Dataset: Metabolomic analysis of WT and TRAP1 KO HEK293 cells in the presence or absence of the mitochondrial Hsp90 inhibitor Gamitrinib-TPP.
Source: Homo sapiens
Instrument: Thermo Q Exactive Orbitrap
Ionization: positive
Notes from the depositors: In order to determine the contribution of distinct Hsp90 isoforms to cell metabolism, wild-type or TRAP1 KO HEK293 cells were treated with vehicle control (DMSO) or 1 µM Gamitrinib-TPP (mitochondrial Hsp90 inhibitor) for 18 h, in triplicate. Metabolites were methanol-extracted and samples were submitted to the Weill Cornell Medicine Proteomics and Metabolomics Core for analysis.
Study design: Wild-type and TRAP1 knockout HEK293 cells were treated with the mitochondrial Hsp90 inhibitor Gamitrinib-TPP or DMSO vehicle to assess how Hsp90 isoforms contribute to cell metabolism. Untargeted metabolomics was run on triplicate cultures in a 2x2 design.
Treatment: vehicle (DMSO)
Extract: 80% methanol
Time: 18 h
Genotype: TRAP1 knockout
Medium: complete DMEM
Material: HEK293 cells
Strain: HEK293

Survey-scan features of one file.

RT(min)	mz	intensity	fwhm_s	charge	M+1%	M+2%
1.98	381.298	2.7e4	7	-	-	-
1.98	688.608	2.2e4	9	-	-	-
1.98	476.358	2.1e4	9	-	-	-
1.98	84.283	2.0e4	10	-	-	-
1.98	672.452	2.0e4	6	-	-	-
2.00	600.395	2.1e5	11	1	42	-
2.00	472.348	1.3e5	11	1	22	-
2.00	630.406	9.1e4	12	1	38	-
2.00	103.075	8.8e4	6	-	-	-
2.00	199.180	8.3e4	23	-	-	-
2.00	792.591	6.8e4	10	-	-	-
2.00	614.411	5.8e4	10	1	39	-
2.00	688.447	4.6e4	10	-	-	-
2.00	438.379	3.0e4	15	-	-	-
2.00	620.436	2.9e4	12	-	-	-
2.00	460.294	2.8e4	11	-	-	-
2.00	550.628	2.7e4	30	-	-	-
2.00	512.416	2.6e4	11	-	-	-
2.00	81.393	2.5e4	9	-	-	-
2.00	380.337	2.3e4	12	-	-	-
2.00	399.250	2.1e4	10	-	-	-
2.00	554.176	2.1e4	14	-	-	-
2.02	454.301	1.5e5	11	1	21	-
2.02	512.343	8.6e4	11	1	22	-
2.02	514.322	8.5e4	12	1	35	-
2.02	175.133	7.6e4	11	-	-	-
2.02	576.410	4.7e4	9	-	-	-
2.02	343.212	4.7e4	11	-	-	-
2.02	226.180	4.5e4	24	-	-	-
2.02	101.095	4.3e4	6	-	-	-
2.02	532.384	4.1e4	14	-	-	-
2.02	415.341	3.8e4	5	-	-	-
2.02	742.636	3.7e4	6	-	-	-
2.02	616.390	3.4e4	12	-	-	-
2.02	488.358	3.4e4	9	-	-	-
2.02	482.405	2.4e4	16	-	-	-
2.02	389.251	2.3e4	9	-	-	-
2.02	87.399	2.3e4	9	-	-	-
2.02	526.431	2.2e4	12	-	-	-
2.02	570.457	2.2e4	9	-	-	-
2.02	475.271	2.2e4	7	-	-	-
2.05	806.568	2.1e5	12	1	63	-
2.05	396.259	2.0e5	11	1	15	-
2.05	746.568	1.9e5	15	1	54	-
2.05	572.364	1.4e5	10	1	34	-
2.05	832.584	1.2e5	11	1	55	-
2.05	794.604	1.0e5	12	1	57	24
2.05	450.378	8.6e4	11	1	28	-
2.05	414.306	7.8e4	10	-	-	-
2.05	422.347	6.8e4	11	-	-	-
2.05	398.311	6.5e4	14	-	-	-
2.05	836.615	6.3e4	12	1	53	-
2.05	766.572	5.9e4	10	1	45	-
2.05	88.569	5.8e4	12	-	-	-
2.05	830.567	5.1e4	10	1	69	-
2.05	337.258	5.0e4	10	-	-	-
2.05	714.605	3.7e4	6	-	-	-
2.05	518.275	3.5e4	15	-	-	-
2.05	397.201	3.5e4	12	-	-	-
2.05	428.322	3.4e4	11	-	-	-
2.05	338.341	3.1e4	16	-	-	-
2.05	132.056	3.0e4	191	-	-	-
2.05	558.348	2.7e4	9	-	-	-
2.05	299.149	2.5e4	14	-	-	-
2.05	152.070	2.5e4	7	-	-	-
2.05	400.305	2.4e4	6	-	-	-
2.05	600.468	2.3e4	10	-	-	-
2.07	470.296	2.3e5	11	1	25	-
2.07	756.553	2.3e5	14	1	50	-
2.07	338.217	1.8e5	12	1	21	-
2.07	704.522	1.6e5	12	1	38	-
2.07	375.214	1.4e5	12	1	22	-
2.07	744.553	1.3e5	15	1	52	-
2.07	119.085	1.1e5	7	-	-	-
2.07	754.536	1.0e5	16	1	71	-
2.07	718.537	9.0e4	15	1	39	-
2.07	706.537	8.0e4	14	1	40	-
2.07	455.334	7.5e4	12	-	-	-
2.07	834.599	7.4e4	11	1	62	-
2.07	746.604	7.0e4	14	1	36	-
2.07	770.568	6.9e4	11	1	34	-
2.07	427.303	6.8e4	10	-	-	-
2.07	804.552	6.3e4	15	1	69	-
2.07	904.589	5.9e4	15	1	53	-
2.07	446.253	5.7e4	10	-	-	-
2.07	441.207	4.9e4	10	-	-	-
2.07	776.579	4.8e4	11	-	-	-
2.07	724.527	4.8e4	12	1	58	-
2.07	744.589	4.8e4	15	1	59	-
2.07	84.284	4.4e4	10	-	-	-
2.07	84.508	4.1e4	6	-	-	-
2.07	740.522	3.9e4	15	-	-	-
2.07	294.191	3.8e4	10	-	-	-
2.07	397.271	3.7e4	7	-	-	-
2.07	793.592	3.7e4	10	-	-	-
2.07	468.389	3.5e4	11	-	-	-
2.07	409.175	3.5e4	11	-	-	-
2.07	395.311	3.5e4	14	-	-	-
2.07	536.212	3.3e4	9	-	-	-
2.07	295.118	3.0e4	11	-	-	-
